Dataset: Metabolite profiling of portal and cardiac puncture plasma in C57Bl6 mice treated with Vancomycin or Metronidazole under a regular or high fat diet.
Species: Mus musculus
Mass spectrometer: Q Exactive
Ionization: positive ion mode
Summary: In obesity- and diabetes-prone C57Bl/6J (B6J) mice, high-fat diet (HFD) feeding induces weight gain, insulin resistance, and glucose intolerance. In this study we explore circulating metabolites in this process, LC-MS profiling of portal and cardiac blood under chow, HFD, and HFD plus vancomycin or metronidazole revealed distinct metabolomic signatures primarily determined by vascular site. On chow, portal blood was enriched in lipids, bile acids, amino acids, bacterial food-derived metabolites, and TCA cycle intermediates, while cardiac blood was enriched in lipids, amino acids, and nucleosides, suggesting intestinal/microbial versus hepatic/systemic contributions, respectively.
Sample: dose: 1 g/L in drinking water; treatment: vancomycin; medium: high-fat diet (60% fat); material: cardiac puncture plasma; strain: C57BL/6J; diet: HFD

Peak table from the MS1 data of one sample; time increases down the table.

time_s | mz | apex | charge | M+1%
376 | 640.150 | 1.0e6 | - | -
376 | 104.057 | 9.6e5 | - | -
376 | 454.075 | 2.2e6 | - | -
376 | 128.025 | 2.1e6 | - | -
376 | 215.091 | 1.7e6 | - | -
377 | 127.018 | 9.5e5 | - | -
377 | 127.021 | 1.9e6 | - | -
377 | 248.166 | 1.4e6 | - | -
377 | 130.158 | 7.9e5 | - | -
377 | 376.048 | 2.8e6 | - | -
377 | 108.011 | 2.7e6 | - | -
377 | 626.075 | 2.0e6 | 1 | 10
377 | 398.030 | 1.5e6 | - | -
377 | 143.048 | 7.3e5 | - | -
377 | 253.039 | 5.3e5 | - | -
377 | 218.063 | 3.9e5 | - | -
377 | 360.072 | 3.5e5 | - | -
378 | 523.045 | 9.7e5 | - | -
378 | 273.016 | 6.5e5 | - | -
378 | 466.326 | 4.1e5 | - | -
378 | 309.178 | 3.6e5 | - | -
378 | 232.168 | 3.5e5 | - | -
378 | 278.209 | 3.3e5 | - | -
378 | 256.173 | 2.0e5 | - | -
378 | 333.124 | 5.2e5 | - | -
378 | 83.060 | 4.5e5 | - | -
378 | 158.026 | 9.8e5 | - | -
378 | 80.024 | 4.6e5 | - | -
378 | 153.109 | 2.7e5 | - | -
379 | 102.127 | 1.1e6 | - | -
379 | 391.281 | 2.8e5 | - | -
379 | 464.310 | 2.2e5 | - | -
379 | 239.147 | 4.3e5 | - | -
379 | 278.123 | 2.3e5 | - | -
379 | 300.199 | 2.6e5 | - | -
379 | 467.294 | 1.9e5 | - | -
379 | 286.272 | 5.0e5 | 1 | 20
379 | 130.060 | 2.4e5 | - | -
380 | 169.985 | 9.2e5 | - | -
380 | 198.184 | 4.6e5 | - | -
380 | 341.081 | 2.3e5 | - | -
380 | 528.305 | 2.1e5 | 1 | 26
380 | 195.122 | 1.0e6 | - | -
380 | 81.016 | 8.3e5 | - | -
380 | 146.979 | 6.7e5 | - | -
380 | 140.999 | 3.7e5 | - | -
380 | 240.179 | 2.5e5 | - | -
380 | 457.310 | 2.1e5 | - | -
380 | 146.153 | 1.8e5 | - | -
380 | 143.153 | 2.0e5 | - | -
380 | 199.041 | 1.8e5 | - | -
381 | 257.093 | 3.9e5 | - | -
381 | 132.101 | 3.3e5 | - | -
381 | 141.065 | 2.8e5 | - | -
381 | 139.122 | 2.2e5 | - | -
381 | 114.091 | 2.0e5 | - | -
381 | 136.111 | 2.4e6 | - | -
381 | 102.127 | 1.1e6 | - | -
381 | 173.164 | 4.4e5 | - | -
382 | 327.065 | 1.4e6 | - | -
382 | 476.303 | 8.6e5 | 1 | 23
382 | 423.268 | 6.2e5 | 1 | 23
382 | 151.096 | 5.9e5 | 1 | 12
382 | 438.294 | 4.1e5 | 1 | 25
382 | 220.107 | 1.9e5 | - | -
382 | 137.115 | 2.4e5 | - | -
382 | 122.096 | 3.3e5 | - | -
382 | 217.103 | 2.9e5 | - | -
382 | 561.327 | 2.5e5 | - | -
382 | 328.069 | 1.7e5 | - | -
383 | 150.127 | 1.4e6 | 1 | 12
383 | 548.271 | 3.8e5 | 1 | 23
383 | 349.119 | 1.8e5 | - | -
383 | 455.331 | 2.0e5 | - | -
383 | 123.091 | 2.0e5 | - | -
384 | 226.052 | 2.4e6 | 1 | 12
384 | 560.323 | 9.3e5 | - | -
384 | 524.271 | 3.6e5 | 1 | 32
384 | 426.081 | 3.4e5 | - | -
384 | 565.278 | 3.0e5 | - | -
384 | 514.610 | 1.9e5 | 1 | 20
384 | 104.061 | 6.1e5 | - | -
384 | 140.999 | 3.3e5 | - | -
384 | 103.053 | 2.0e5 | - | -
384 | 604.141 | 2.0e6 | 1 | 35
384 | 405.091 | 6.4e5 | - | -
384 | 121.087 | 2.6e5 | - | -
384 | 496.373 | 1.8e5 | - | -
385 | 404.099 | 1.4e6 | 1 | 9
385 | 121.064 | 7.9e5 | 1 | 14
385 | 504.303 | 5.8e5 | 1 | 34
385 | 138.090 | 5.8e5 | 1 | 8
385 | 167.015 | 2.4e5 | - | -
385 | 425.078 | 1.7e6 | - | -
385 | 193.096 | 7.5e5 | 1 | 12
385 | 626.121 | 4.7e5 | 1 | 38
385 | 258.190 | 1.9e5 | - | -
385 | 145.169 | 1.8e5 | - | -
385 | 128.081 | 1.8e5 | - | -
385 | 447.060 | 1.7e5 | - | -
385 | 316.209 | 1.7e5 | - | -
386 | 246.015 | 1.2e6 | 1 | 8
386 | 244.225 | 2.9e5 | - | -
386 | 308.192 | 2.8e5 | - | -
386 | 116.106 | 2.0e5 | - | -
386 | 262.117 | 1.7e5 | - | -
386 | 318.178 | 2.1e5 | - | -
386 | 205.096 | 5.0e5 | 1 | 9
386 | 80.024 | 3.7e5 | - | -
386 | 512.464 | 2.8e5 | - | -
386 | 768.546 | 2.1e5 | - | -
387 | 264.050 | 5.9e5 | 1 | 11
387 | 468.305 | 2.0e5 | - | -
387 | 272.231 | 2.5e5 | - | -
387 | 88.111 | 1.9e5 | - | -
387 | 501.275 | 1.7e5 | - | -
387 | 204.040 | 3.7e5 | - | -
387 | 315.135 | 6.5e5 | 1 | 19
387 | 385.376 | 5.1e5 | 1 | 23
387 | 140.999 | 3.2e5 | - | -
387 | 285.288 | 2.4e5 | - | -
388 | 500.271 | 5.2e5 | - | -
388 | 203.109 | 2.1e5 | - | -
388 | 476.271 | 8.5e5 | 1 | 25
388 | 220.135 | 5.7e5 | - | -
388 | 441.279 | 4.1e5 | 1 | 35
388 | 468.342 | 2.8e5 | - | -
388 | 443.294 | 1.7e6 | 1 | 22
388 | 312.186 | 2.8e5 | - | -
389 | 762.459 | 3.6e5 | 1 | 60
389 | 77.293 | 3.2e5 | - | -
389 | 120.080 | 1.4e6 | 1 | 11
389 | 639.331 | 8.1e5 | 1 | 32
389 | 617.349 | 5.9e5 | 1 | 38
389 | 661.313 | 2.3e5 | 1 | 49
390 | 264.194 | 2.0e5 | - | -
390 | 128.070 | 1.7e5 | - | -
390 | 353.142 | 9.2e5 | 1 | 24
390 | 367.267 | 2.1e5 | - | -
390 | 409.288 | 2.0e6 | 1 | 22
390 | 90.275 | 2.2e5 | - | -
390 | 102.127 | 1.3e6 | - | -
390 | 373.123 | 6.8e5 | 1 | 19
390 | 214.154 | 5.7e5 | 2 | 28
390 | 75.099 | 4.2e5 | - | -
390 | 786.592 | 2.1e5 | 1 | 45
390 | 218.047 | 1.7e5 | - | -
391 | 449.281 | 2.1e6 | 1 | 21
391 | 171.148 | 1.2e6 | 1 | 13
391 | 100.111 | 6.3e5 | - | -
391 | 128.106 | 5.0e5 | 1 | 9
391 | 156.137 | 4.3e5 | - | -
391 | 106.823 | 3.4e5 | - | -
391 | 87.055 | 2.1e5 | - | -
391 | 156.101 | 4.7e5 | - | -
391 | 168.122 | 1.8e5 | - | -
391 | 254.196 | 1.8e5 | - | -
392 | 272.206 | 8.6e5 | - | -
392 | 216.084 | 6.8e5 | - | -
392 | 146.153 | 3.6e5 | - | -
392 | 204.057 | 2.0e5 | - | -
392 | 90.976 | 4.3e5 | - | -
392 | 171.185 | 3.2e5 | - | -
392 | 173.077 | 3.4e5 | - | -
392 | 139.122 | 2.4e5 | - | -
392 | 102.127 | 1.4e6 | - | -
392 | 124.086 | 5.3e5 | - | -
393 | 101.070 | 7.7e5 | 1 | 4
393 | 394.182 | 7.5e5 | 1 | 19
393 | 399.305 | 9.5e5 | 1 | 20
394 | 200.073 | 5.5e5 | 1 | 5
394 | 102.127 | 1.3e6 | 1 | 7
394 | 467.291 | 1.7e5 | - | -
394 | 289.044 | 6.8e5 | 1 | 13
394 | 357.345 | 3.0e5 | - | -
394 | 201.068 | 2.5e5 | - | -
394 | 217.103 | 2.3e5 | - | -
394 | 249.105 | 1.2e6 | 1 | 10
394 | 115.062 | 7.6e5 | 1 | 3
394 | 160.132 | 6.3e5 | 1 | 10
394 | 520.329 | 6.0e5 | 1 | 24
394 | 86.071 | 4.0e5 | - | -
394 | 245.184 | 2.0e5 | - | -
395 | 456.401 | 3.0e5 | 1 | 26
395 | 790.602 | 9.1e5 | 1 | 60
395 | 155.080 | 1.7e5 | - | -
395 | 354.182 | 5.0e5 | 1 | 20
395 | 116.070 | 1.9e5 | - | -
396 | 454.386 | 3.9e5 | 1 | 35
396 | 340.282 | 1.8e5 | 2 | 38
396 | 604.349 | 5.5e5 | - | -
396 | 415.300 | 5.1e5 | 1 | 22
396 | 280.073 | 4.8e5 | 1 | 13
396 | 372.161 | 2.0e5 | - | -
396 | 286.127 | 1.8e5 | 1 | 19
396 | 259.103 | 1.9e5 | - | -
397 | 86.948 | 3.5e5 | - | -
397 | 448.339 | 2.5e5 | 1 | 32
397 | 89.617 | 2.5e5 | - | -
397 | 427.386 | 2.3e5 | 1 | 28
